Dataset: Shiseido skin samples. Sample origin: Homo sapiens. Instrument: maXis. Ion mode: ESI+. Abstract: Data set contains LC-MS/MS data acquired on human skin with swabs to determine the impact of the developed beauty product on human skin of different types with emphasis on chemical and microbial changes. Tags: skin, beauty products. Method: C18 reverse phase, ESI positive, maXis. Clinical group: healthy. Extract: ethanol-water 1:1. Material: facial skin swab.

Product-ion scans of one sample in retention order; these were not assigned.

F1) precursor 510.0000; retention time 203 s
87.0461|45
159.0517|28
176.9748|30
192.0775|33
247.1491|37
252.0974|28
267.9583|27
288.1536|29
330.1031|29
351.0615|28
360.9254|28
374.1952|27
398.0752|32
399.6799|36
441.1378|36
450.8752|30
451.5047|34
453.1871|31
467.2154|28
473.0821|38
480.8002|37
482.9570|28
491.2672|30
498.4930|100
498.9940|57
499.4935|30
500.0078|48
507.5033|64

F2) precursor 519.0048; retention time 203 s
85.0305|34
109.0989|26
147.0375|29
161.1339|24
162.0699|32
171.0074|24
210.9151|22
211.1745|36
218.0826|22
227.0224|25
240.1105|25
265.0919|22
275.0852|33
311.1516|22
350.1853|30
370.7922|30
450.1248|29
451.9943|22
472.2361|26
478.9735|33
489.5228|23
491.2591|100
498.4895|65
502.5722|35
507.5045|72
508.0104|31
508.4817|23
510.5210|24

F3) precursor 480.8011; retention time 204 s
89.0604|35
90.0612|6
133.0855|100
133.1715|6
134.0877|10
144.0827|5
166.1007|8
175.1008|5
177.1125|36
188.1040|12
199.1277|6
210.1163|8
221.1361|18
243.1511|9
254.1315|6
276.0179|5
283.1767|12
305.1547|6
309.1976|5
327.2050|7
393.2050|6
410.6720|5
415.2545|5
419.2152|5
428.8536|6
450.7788|7
472.7898|5
479.2450|9

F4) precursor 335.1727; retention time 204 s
137.0599|3
167.0312|3
171.1006|4
189.0395|6
191.1140|6
208.0568|5
226.0216|5
227.0009|4
233.0672|8
241.1149|5
251.0798|5
257.1559|4
258.1047|7
272.8866|9
277.1371|6
285.0846|4
303.1053|5
304.1853|3
313.0435|7
326.9580|4
333.0627|100
333.1173|4
333.1677|7

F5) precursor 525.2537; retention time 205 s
133.0568|41
155.0723|28
181.0531|33
195.0714|34
216.1271|29
218.0957|39
233.0650|35
251.0818|35
262.1225|59
277.1083|30
291.1315|34
358.1799|32
390.7175|42
392.1964|41
401.0797|36
418.7739|29
424.1938|32
444.4788|30
461.6626|41
467.2310|32
491.2663|100
491.7619|52
492.2670|63
502.2433|29
502.7557|29
505.2878|28
507.5176|29
523.2532|42

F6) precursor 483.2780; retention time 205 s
109.1023|66
133.0808|98
171.0565|53
173.1405|51
177.0901|75
188.1006|80
202.1064|84
205.1435|47
248.7524|56
261.1233|58
265.1647|68
283.1719|61
299.1426|50
306.0618|50
312.0843|52
323.1328|55
327.2028|61
353.2048|54
355.0625|100
367.0426|65
387.8412|49
394.4719|71
406.0082|61
428.8506|51
443.5049|53
449.3029|50
463.1728|58
480.7658|99

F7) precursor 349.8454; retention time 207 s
80.0537|45
89.0583|30
101.0606|30
102.0906|37
106.0785|26
133.0888|28
196.0804|37
207.0536|36
218.0970|20
222.1097|24
243.1470|45
258.1119|23
262.1234|29
277.0973|100
291.0089|26
292.1621|30
297.8675|19
303.1194|25
304.1619|24
308.1956|17
314.8734|42
328.1533|32
332.2074|19
333.2196|59
337.3856|17
340.4093|27
348.1752|26
349.8429|84

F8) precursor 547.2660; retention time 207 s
133.0834|38
174.1359|38
177.1142|35
189.0413|37
195.9015|36
225.0615|40
234.0941|42
300.8540|38
320.8815|39
346.1591|38
358.4208|53
401.4892|39
402.1953|47
405.7879|49
436.2167|35
440.4904|41
442.0524|42
460.1491|38
463.2542|43
466.5154|39
492.2411|42
502.2696|38
502.7390|39
513.2696|94
513.7806|39
524.2600|58
524.7751|100
545.1883|36

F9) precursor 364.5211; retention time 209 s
89.0620|30
89.0724|19
133.0875|33
146.0680|24
218.0940|19
221.1373|18
223.1270|22
227.1081|19
233.0725|100
240.1071|25
244.0512|20
251.0851|56
262.1261|27
263.1089|28
277.0908|61
278.1003|21
306.1436|26
353.2167|18

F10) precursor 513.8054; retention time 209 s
89.0606|41
117.0889|4
131.0728|12
133.0860|100
143.1181|3
161.1171|6
173.0831|3
175.0990|7
177.1130|59
195.1235|5
199.1281|7
221.1396|19
222.1419|4
239.1516|4
265.1640|9
283.1722|7
286.1558|3
327.2054|8
341.2015|3
353.2199|4
384.7855|3
415.2510|5
459.2765|5
485.2961|5
494.3026|3

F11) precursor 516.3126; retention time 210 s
80.0548|8
89.0587|39
131.0729|13
133.0864|100
147.0827|7
151.0410|9
164.1035|7
168.1096|10
175.0947|15
177.1138|49
178.1113|11
195.1080|7
199.1240|22
221.1389|21
239.1484|13
255.0812|7
265.1580|15
284.1750|7
309.1842|12
359.1678|7
380.2195|8
387.7846|9
389.0523|7
480.4760|7
498.5029|7
498.8131|7
508.1671|8
514.3521|8

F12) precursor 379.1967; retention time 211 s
89.0616|15
95.0291|4
133.0856|15
148.0603|4
152.0583|7
175.0858|6
177.1158|5
189.0445|10
205.0924|4
207.0518|4
221.1132|4
221.1386|5
233.0701|20
234.1183|4
240.1170|4
251.0844|7
277.0931|8
284.1400|4
305.1499|5
350.2520|4
353.9634|5
358.1085|6
364.8604|4
377.1492|4
377.1851|6
379.1978|100

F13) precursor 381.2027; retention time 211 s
89.0610|15
124.0824|5
133.0864|24
137.0372|5
137.0573|5
145.0156|6
175.0906|6
177.1146|6
189.0436|6
210.1151|6
218.1008|8
222.0621|5
223.1289|5
233.0749|7
251.0832|6
264.1075|7
265.1611|6
277.1038|6
280.8888|5
283.1910|5
287.1990|7
307.1512|7
308.8689|7
337.1948|5
350.1795|10
364.9362|6
379.1940|100
381.2018|35

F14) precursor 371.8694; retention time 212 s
87.0458|50
89.0596|95
101.0602|42
124.0813|81
131.0665|36
133.0833|93
135.1023|38
153.1115|35
155.1028|83
157.0654|31
161.0659|33
177.1077|30
179.1181|40
181.0459|58
209.9920|41
255.1103|30
261.1235|49
262.1285|42
271.1282|100
277.0882|34
283.1707|49
307.1540|44
321.1061|37
328.1776|31
337.3081|36
339.1200|33
347.1641|31
370.0673|30

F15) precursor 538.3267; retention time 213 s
87.0450|36
89.0610|99
117.0994|45
132.0758|42
133.0862|100
133.0982|71
155.0974|45
164.1026|45
177.1154|96
178.1212|40
200.0227|38
209.0364|39
219.0192|37
221.1353|96
268.0700|53
283.1736|38
288.3219|37
327.2059|40
393.1273|36
396.2292|42
409.1057|36
435.6678|35
491.1666|43
498.5057|45
503.2864|40
521.2917|36
535.7914|38
536.2176|43

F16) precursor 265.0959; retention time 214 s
133.1011|6
149.0930|8
228.8939|9
229.0681|2
242.9378|7
247.0825|30
247.1790|5
248.0837|6
249.1054|6
255.0990|6
265.0973|100

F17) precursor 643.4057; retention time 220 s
89.0597|34
131.0724|9
133.0860|100
177.1118|86
210.1135|18
221.1389|31
232.1324|12
233.0676|11
251.0821|13
252.1681|10
265.1643|16
277.1055|10
283.1760|16
299.0531|9
305.1537|11
374.7493|11
445.9094|10
481.2599|10
511.9223|12
525.2952|14
567.2827|12
611.3190|11
634.8909|56
635.3970|22
637.3669|69
637.8676|39
638.3749|11
643.4042|72

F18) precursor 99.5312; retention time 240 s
80.9918|24
88.2406|9
90.5263|59
91.3013|4
97.0270|64
99.5306|100

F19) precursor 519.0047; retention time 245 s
120.9770|19
133.0844|100
160.0528|25
177.1112|17
237.1867|22
271.1341|17
307.9792|37
332.2230|17
375.0404|21
381.0697|26
386.2931|23
398.8634|19
440.0024|17
442.4940|21
448.7806|22
453.2121|18
487.2582|17
489.5018|22
497.4937|18
498.4883|27
498.9994|18
499.7059|21
503.3288|19
507.3557|18
507.4951|51
508.9763|18
511.0722|29
516.4944|23

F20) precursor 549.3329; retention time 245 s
87.0421|12
89.0603|46
90.0635|23
133.0858|100
144.0770|12
146.0945|13
175.0997|30
177.1095|46
178.1128|13
188.1081|13
190.1182|16
199.1234|24
210.1195|11
221.1360|32
267.1255|10
283.1731|14
298.1661|12
321.1208|12
327.1999|11
332.1375|11
337.1100|12
375.2002|14
397.2652|10
474.4947|10
481.2629|10
520.1744|10
546.2704|10
547.2941|13

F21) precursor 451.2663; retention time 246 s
89.0591|12
107.0884|10
133.0868|8
146.0919|13
147.0334|11
167.1119|9
173.1217|10
177.1121|10
197.0103|10
206.1385|14
227.1437|12
244.1033|11
247.9319|10
251.1280|15
251.2117|9
277.1021|11
309.1632|15
327.1956|9
333.1267|9
349.9074|8
396.1790|10
399.4931|10
420.3320|9
430.2281|16
431.2176|11
449.2503|26
449.2956|9
451.2659|100

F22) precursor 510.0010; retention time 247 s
95.0436|30
119.0029|32
179.1421|25
182.0808|24
193.1275|30
207.1370|27
208.0977|25
221.1612|25
233.0716|25
238.9510|25
296.0810|26
321.9224|29
395.4814|29
397.8423|32
432.3740|26
442.9805|26
444.8050|24
454.0761|27
454.9193|28
463.2589|24
481.7318|30
489.5036|36
498.4958|60
500.4315|37
501.2711|24
506.8995|26
507.5038|100
508.3021|28

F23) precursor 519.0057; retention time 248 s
131.0726|18
137.0653|18
155.1011|13
161.1166|23
178.1199|14
182.1064|13
202.1034|12
261.1056|13
261.1484|12
267.0772|18
269.1721|17
289.1636|12
310.1242|11
374.1197|13
434.4814|11
459.2676|13
461.3831|22
480.4819|11
486.3158|14
498.4868|44
498.9758|15
502.1262|15
507.5008|100
507.9968|22
516.2996|15
516.9393|13
517.2682|20
517.3098|13

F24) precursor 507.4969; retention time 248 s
89.0608|32
103.0771|59
133.0846|26
147.0970|29
167.0696|25
177.1104|47
209.1426|26
218.1063|31
239.1492|24
299.9298|24
308.9330|29
324.8464|27
330.8819|26
348.9869|31
373.1311|29
384.8785|31
387.2286|31
413.2131|28
434.7824|28
443.9898|27
451.4969|28
453.9594|33
485.1651|30
491.2744|30
498.4949|41
504.2880|29
505.2639|32
507.4979|100

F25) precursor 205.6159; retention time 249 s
137.0262|30
139.0017|25
152.0849|27
152.9529|27
161.1402|31
162.0968|35
169.0509|23
172.0389|14
172.1134|33
178.1164|24
178.9987|29
182.8998|26
185.1017|100
186.9392|53
194.1059|65
203.1142|78

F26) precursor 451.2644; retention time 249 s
89.0588|14
109.0634|18
172.1095|16
195.1438|12
202.1098|14
211.0614|14
223.0351|12
247.1078|14
250.0353|15
250.0853|11
251.0782|15
265.1405|16
275.0157|11
291.1557|12
293.1365|12
300.2150|12
309.1216|16
309.1654|14
338.1740|13
351.2080|14
367.2148|12
372.2307|12
390.1475|11
415.1784|12
425.1653|13
426.2030|11
449.2495|76
451.2658|100

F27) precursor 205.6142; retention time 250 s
91.0533|10
109.0995|26
119.0138|33
119.0460|25
148.0657|43
149.0555|31
152.9580|37
153.0891|25
157.0806|47
163.9598|48
171.0999|12
179.0752|30
185.0987|49
187.0971|27
188.9822|35
193.0728|27
194.1033|100
196.0546|36
203.0609|16
203.1085|7

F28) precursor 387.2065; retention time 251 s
101.0967|21
176.0621|17
211.0889|19
222.1136|29
237.1075|27
238.1023|15
251.0976|16
269.0996|17
285.0793|22
285.1444|17
287.1210|20
292.9038|24
307.0983|13
309.1769|19
337.1169|21
338.9030|13
351.1884|15
352.8692|25
353.2379|19
368.8859|19
369.1938|33
369.2327|16
370.2021|24
370.8797|19
371.0076|21
385.1833|26
385.2810|13
387.2033|100

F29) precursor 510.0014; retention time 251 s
117.0923|29
119.0880|34
127.0759|36
133.0862|37
165.0923|29
186.9839|41
191.0709|34
195.1072|33
221.1405|41
223.0699|29
228.0963|36
238.9570|28
265.1438|29
300.1122|33
366.0447|26
387.2038|32
387.8440|30
451.4878|37
457.1430|27
463.2547|43
465.2696|27
480.4838|44
489.2723|27
498.4892|32
500.0002|35
507.2493|37
507.4983|100
507.9942|32

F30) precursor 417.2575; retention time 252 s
103.0742|100
117.0888|76
133.0894|71
144.0832|68
161.1199|63
165.0975|66
175.0721|51
176.0971|68
178.0650|58
180.1053|80
189.1137|59
202.1167|51
213.1031|56
219.1711|66
233.0789|57
235.1552|52
239.0891|53
252.0837|49
283.1765|71
296.0203|53
299.2355|63
302.1073|62
332.8597|62
372.1136|77
374.6560|69
377.2076|61
401.2791|51
411.0063|55

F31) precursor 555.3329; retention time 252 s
81.0854|27
89.0591|37
103.0754|100
113.0607|39
118.0948|26
137.0617|24
148.1102|27
171.1080|22
175.1007|40
216.1031|43
221.0699|24
234.8662|23
246.1415|36
283.1725|45
350.2462|26
351.1165|36
366.1584|23
371.2258|34
385.8561|23
390.7968|25
414.1099|23
431.8654|26
454.2474|27
483.0933|38
491.3355|27
494.3394|27
553.2524|52
553.3329|26

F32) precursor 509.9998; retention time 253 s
133.0878|42
179.1102|34
215.0906|36
224.1323|41
229.9165|33
233.0131|40
256.9810|41
265.1292|49
267.1168|38
273.0356|31
273.1043|31
285.1457|32
287.1304|33
317.9247|38
321.9388|39
341.1971|32
351.8336|33
378.8835|33
451.1711|32
475.0952|39
498.4869|100
498.9659|34
499.5994|44
503.3953|32
507.3073|80
507.5005|83
507.9915|58
508.0193|48

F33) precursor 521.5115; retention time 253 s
133.0944|22
155.0684|24
195.1266|32
210.1141|26
233.1892|25
235.0586|23
272.2421|26
299.1748|25
321.9284|23
323.8460|25
342.9441|23
388.0011|24
392.8688|28
396.1306|24
420.3316|24
428.8672|26
451.4974|27
457.9725|24
461.2512|26
481.0079|35
498.4911|53
498.9951|46
502.7222|23
507.4978|63
519.0260|23
519.2242|29
519.2944|100
519.3303|64

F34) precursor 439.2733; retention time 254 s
99.0356|59
103.0746|94
117.0954|100
127.0745|57
147.0965|51
148.0973|51
151.9808|40
161.1317|58
175.1132|83
175.1360|54
187.1163|65
191.1280|40
209.1361|71
221.1399|42
234.0874|61
259.1292|43
293.9347|48
300.8112|66
309.2013|69
338.1490|68
400.8553|51
401.2737|58
404.2435|52
411.2599|43
436.1743|46
437.1863|43
437.2539|49
437.3415|58

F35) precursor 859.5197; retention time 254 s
117.0646|8
125.0931|9
137.0621|9
147.1060|13
213.0750|9
271.0853|9
332.1171|11
392.8386|10
402.0494|10
437.1214|9
466.1983|12
522.0895|12
537.2167|10
538.1841|9
552.1766|8
584.3260|11
616.2045|9
634.3858|8
664.2620|10
675.4144|8
716.7407|9
744.2147|11
753.2508|9
788.2628|12
832.6639|10
855.6056|10
857.5781|8
859.5259|100

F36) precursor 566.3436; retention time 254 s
89.0589|62
133.0840|100
175.0949|33
177.1087|42
189.0527|37
221.9231|42
272.0906|35
284.1395|31
305.1591|38
308.1819|36
317.8766|32
327.1981|64
361.0303|31
373.2383|32
385.4179|41
391.2065|37
399.8586|32
413.9122|53
414.8720|31
482.8438|40
497.3355|44
498.4655|49
517.2556|34
547.1945|41
553.1251|37
559.7983|31
563.2731|34
563.3347|80

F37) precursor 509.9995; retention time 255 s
107.0866|13
147.0999|13
150.9643|13
167.0647|20
174.0303|14
227.2128|14
233.8996|14
253.1252|13
265.9394|12
268.1710|16
303.1287|14
319.0808|14
323.0666|16
375.9160|16
429.1426|12
433.9301|20
444.0700|16
474.1503|12
478.3263|12
484.8271|13
489.1539|14
491.2767|17
493.3499|16
498.5040|36
502.7477|15
507.2953|32
507.5003|100
507.9940|24

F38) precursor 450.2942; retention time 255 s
81.0824|19
101.0205|16
103.0727|28
117.0914|37
133.0857|100
137.0620|18
147.1055|64
148.1079|18
177.1265|17
189.1047|22
194.1199|16
195.0998|19
207.0528|21
211.0777|21
219.0423|18
261.1134|17
263.1085|22
265.1463|19
266.1787|20
270.1531|22
272.0817|20
325.1432|27
352.9980|20
353.2263|18
370.2762|18
393.2209|20
428.8517|17
448.2654|39

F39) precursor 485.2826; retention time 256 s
103.0745|9
103.1041|7
117.0886|11
118.0937|5
121.1021|6
133.0876|8
146.0530|7
147.1018|23
177.1090|10
187.1159|6
189.0443|7
199.0918|5
224.1316|14
233.0769|6
298.2351|5
325.1677|5
338.9140|5
405.2113|5
406.8944|6
442.1305|5
452.8022|7
461.2704|6
479.6540|5
482.2892|7
482.7832|19
483.2754|11
483.3027|19
485.2831|100

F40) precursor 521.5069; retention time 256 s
77.0560|25
89.0607|26
100.0454|27
133.0867|35
153.0004|25
161.0559|25
275.1683|33
290.0613|27
317.1519|37
340.1306|27
375.8645|32
389.8418|28
392.8127|33
404.4922|36
413.2309|26
431.2713|24
457.4727|26
487.1162|33
498.1568|25
498.4918|45
498.6522|33
499.6645|40
500.2578|29
502.1299|25
507.9905|63
517.5150|33
519.2476|26
519.3257|100

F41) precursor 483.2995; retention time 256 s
103.0767|60
117.0909|32
123.0453|18
133.0855|19
147.1019|100
147.1389|20
219.1248|16
235.1496|20
237.1049|23
265.0895|21
272.9439|20
293.1387|16
310.9093|20
312.6884|15
315.1195|20
329.8875|22
331.1453|19
332.2188|17
341.2118|17
345.1270|19
350.1461|16
350.9152|22
357.7838|22
392.2281|15
409.3313|16
467.2771|20
480.8100|21
483.3005|36

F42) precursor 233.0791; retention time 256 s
197.0495|100
199.1308|72
216.0549|80

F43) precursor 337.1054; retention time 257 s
101.0614|12
107.0455|9
111.0767|8
124.1212|6
163.1168|7
175.1361|4
217.0602|7
224.0419|9
241.1006|6
271.8991|9
302.0804|6
313.0016|2
319.1586|5
320.8848|10
330.1530|2
335.1412|9
335.1812|20
335.2488|8
337.1044|100

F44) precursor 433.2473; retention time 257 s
94.0798|17
103.0181|19
125.0919|17
135.0823|18
151.0731|16
151.0958|18
161.1197|13
171.1003|22
173.1325|11
189.1050|20
195.0082|13
209.1301|13
221.0805|18
227.1220|36
233.0913|13
244.1181|18
245.1359|100
246.1454|32
255.8797|16
260.1513|18
293.1361|13
371.0782|15
396.3696|13
397.2222|25
398.2194|13
415.1638|16
415.2320|32
416.2420|29

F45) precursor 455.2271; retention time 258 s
103.0818|27
104.0792|31
125.0964|26
180.1078|21
194.0863|35
203.0394|24
203.0879|30
209.1523|24
228.8469|22
239.1393|42
247.0963|26
277.1001|26
292.1240|24
297.1923|23
299.9028|23
303.3499|42
303.6784|40
345.3315|29
352.1440|46
383.1588|22
389.2189|20
398.8131|21
421.1523|28
428.1264|25
436.9923|31
437.2977|24
453.1932|53
455.2328|100

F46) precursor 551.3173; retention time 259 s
103.0735|4
103.0849|3
117.0904|5
143.0381|4
147.1037|8
171.1053|4
179.1376|4
195.0893|4
195.1137|5
199.0925|6
246.1473|5
277.0907|6
308.1731|4
319.2294|3
323.1536|3
325.1376|4
371.0698|4
381.1917|4
393.2216|4
396.0450|5
431.8802|4
435.2870|4
503.6559|4
526.9987|5
534.6391|4
548.8304|8
549.3123|19
551.3223|100

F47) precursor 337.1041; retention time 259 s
91.0779|12
103.0768|16
107.1309|14
113.0954|12
125.0917|14
161.0979|12
165.1138|14
185.1322|9
213.2470|3
217.1580|22
238.0988|8
239.1223|13
252.9444|18
263.0089|17
265.1318|13
275.1537|13
277.1154|16
288.8530|15
291.1161|15
306.3111|3
306.6961|8
329.8878|14
335.1735|8
335.2181|28
335.2572|6
337.1039|100

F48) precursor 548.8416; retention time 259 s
103.0758|39
115.9614|15
117.0926|18
129.0739|15
133.0854|56
134.0885|16
143.1031|13
147.0994|35
158.0945|17
161.1152|27
177.0902|13
177.1552|14
235.1512|13
275.1543|12
287.1419|13
295.1807|15
313.1308|13
385.1526|14
407.2164|12
425.0067|13
433.2514|19
466.1333|13
518.8031|13
526.9791|18
546.3255|13
546.8644|20
547.2944|26
548.8372|100

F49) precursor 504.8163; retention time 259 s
95.0100|70
103.0740|100
133.0853|59
157.1206|53
168.9809|46
173.0999|63
215.1311|59
261.1378|58
262.1784|62
267.1632|45
277.1812|44
291.1145|42
298.1654|51
316.9703|48
331.2095|51
336.0283|50
345.1622|49
372.9616|49
388.8943|42
390.1515|43
402.2434|60
424.7990|50
440.8171|53
453.2914|50
484.9782|63
498.5023|72
503.2532|92
504.8231|60

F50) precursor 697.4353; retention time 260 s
131.0862|3
150.1340|2
157.1247|2
167.0694|2
191.0672|2
221.1389|2
237.1633|3
246.1881|2
319.0841|2
337.0983|2
404.4976|3
410.8538|2
428.3635|2
435.2659|3
460.3690|3
485.1420|2
507.2872|2
542.6390|3
560.7931|2
575.0997|2
592.7325|3
594.1139|2
684.2862|2
688.7376|2
694.4955|5
695.2207|2
695.4065|3
697.4378|100

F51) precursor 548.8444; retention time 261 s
89.0615|27
103.0740|100
117.0906|84
125.0964|28
133.0838|58
133.1127|22
137.0567|24
147.1019|93
161.1145|22
173.1173|22
177.1130|66
186.1138|29
199.0965|47
217.0263|27
231.8984|26
235.1500|31
279.3434|25
297.1906|29
339.1572|26
340.1281|24
348.1508|26
382.6933|22
442.1734|23
491.2880|39
528.2463|28
546.3245|26
547.2975|42
548.8408|44
